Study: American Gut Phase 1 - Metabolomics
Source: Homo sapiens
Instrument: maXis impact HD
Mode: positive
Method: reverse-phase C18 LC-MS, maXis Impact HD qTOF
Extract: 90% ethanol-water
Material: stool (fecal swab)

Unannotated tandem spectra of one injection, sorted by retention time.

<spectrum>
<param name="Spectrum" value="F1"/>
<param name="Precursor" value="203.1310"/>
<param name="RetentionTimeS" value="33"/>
<mz_array>86.097 87.004 130.048 144.062 149.134 152.979 158.080 158.116 161.871 179.972 183.042 185.132 192.065 195.051</mz_array>
<intensity_array>9999 532 976 532 828 592 1065 887 621 710 1124 828 651 828</intensity_array>
</spectrum>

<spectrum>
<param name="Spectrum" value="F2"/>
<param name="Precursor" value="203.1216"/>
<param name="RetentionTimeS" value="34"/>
<mz_array>86.096 121.067 123.082 130.068 140.003 158.118 160.972 162.962 180.986 185.098</mz_array>
<intensity_array>9999 684 641 513 684 555 363 662 406 577</intensity_array>
</spectrum>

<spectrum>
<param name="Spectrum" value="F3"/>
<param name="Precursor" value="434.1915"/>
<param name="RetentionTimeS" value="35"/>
<mz_array>97.099 129.101 133.063 169.096 177.162 322.138 323.153 333.155 357.138 357.231 390.161 396.000 396.053 414.159 416.179 421.478 425.155 434.188</mz_array>
<intensity_array>518 881 570 777 751 596 544 881 777 777 803 518 777 829 1166 648 596 9999</intensity_array>
</spectrum>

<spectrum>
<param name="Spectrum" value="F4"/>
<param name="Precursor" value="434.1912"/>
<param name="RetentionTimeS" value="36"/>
<mz_array>127.086 159.065 233.079 235.070 235.236 237.788 240.172 241.171 254.983 323.161 340.034 352.088 367.258 391.159 392.185 419.202 423.343 434.189</mz_array>
<intensity_array>2167 1750 639 1055 722 666 1417 750 917 1389 695 1250 750 666 1306 695 1055 9999</intensity_array>
</spectrum>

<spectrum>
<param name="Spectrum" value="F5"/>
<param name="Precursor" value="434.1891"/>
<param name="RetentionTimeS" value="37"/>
<mz_array>97.008 159.110 169.096 171.150 182.130 192.076 203.083 227.156 272.141 306.049 333.140 345.001 374.162 376.155 392.181 432.141 432.263 434.188</mz_array>
<intensity_array>476 460 1445 443 558 493 476 525 952 443 509 443 460 394 410 756 788 9999</intensity_array>
</spectrum>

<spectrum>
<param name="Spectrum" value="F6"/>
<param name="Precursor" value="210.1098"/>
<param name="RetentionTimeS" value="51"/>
<mz_array>77.061 83.019 87.045 89.061 96.063 103.040 121.049 122.051 131.043 133.085 150.060 151.104 163.097 165.038 191.091 193.122 195.120 196.950</mz_array>
<intensity_array>1988 939 2237 2761 884 5522 663 856 746 635 829 690 9999 690 2375 773 2568 994</intensity_array>
</spectrum>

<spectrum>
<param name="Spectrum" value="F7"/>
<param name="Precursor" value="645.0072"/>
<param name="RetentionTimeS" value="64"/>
<mz_array>257.967 305.129 308.022 363.073 413.000 432.881 468.854 479.954 504.965 508.003 509.996 520.653 559.650 604.725 606.882 613.874 623.989 644.998</mz_array>
<intensity_array>6855 9999 9713 8000 8573 9426 6855 5715 6288 9140 5429 8286 8000 8859 5715 6569 8000 6855</intensity_array>
</spectrum>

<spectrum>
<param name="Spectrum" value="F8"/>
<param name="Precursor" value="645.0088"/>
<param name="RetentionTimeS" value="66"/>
<mz_array>177.013 266.884 292.016 307.034 318.080 365.150 464.131 487.063 487.904 512.783 536.736 556.988 623.058 645.013</mz_array>
<intensity_array>9691 7812 7498 8126 9062 6875 9999 8126 7189 7812 6875 6875 5000 8126</intensity_array>
</spectrum>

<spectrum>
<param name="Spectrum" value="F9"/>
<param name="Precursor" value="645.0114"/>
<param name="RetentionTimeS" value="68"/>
<mz_array>344.760 389.174 443.142 447.685 470.899 522.922 534.902 542.809 546.830 579.060 596.852 599.045 621.990 641.489 645.005</mz_array>
<intensity_array>5849 3961 5471 3961 6227 7548 3961 4150 3961 6227 3207 4341 3961 3774 9999</intensity_array>
</spectrum>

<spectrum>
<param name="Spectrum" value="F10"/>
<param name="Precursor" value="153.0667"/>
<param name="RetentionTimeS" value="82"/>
<mz_array>79.020 95.044 109.054 123.066 127.037 136.039 137.047 153.065</mz_array>
<intensity_array>701 1132 674 593 512 1240 1805 9999</intensity_array>
</spectrum>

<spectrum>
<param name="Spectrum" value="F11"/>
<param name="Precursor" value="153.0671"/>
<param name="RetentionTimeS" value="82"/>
<mz_array>96.034 98.988 107.960 124.073 136.041 137.050 153.067</mz_array>
<intensity_array>474 521 427 1019 1304 1208 9999</intensity_array>
</spectrum>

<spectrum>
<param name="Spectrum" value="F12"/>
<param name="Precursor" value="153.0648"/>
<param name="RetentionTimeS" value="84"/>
<mz_array>110.035 125.002 136.041 137.048 138.050 147.027</mz_array>
<intensity_array>2128 1135 9999 7663 1631 2056</intensity_array>
</spectrum>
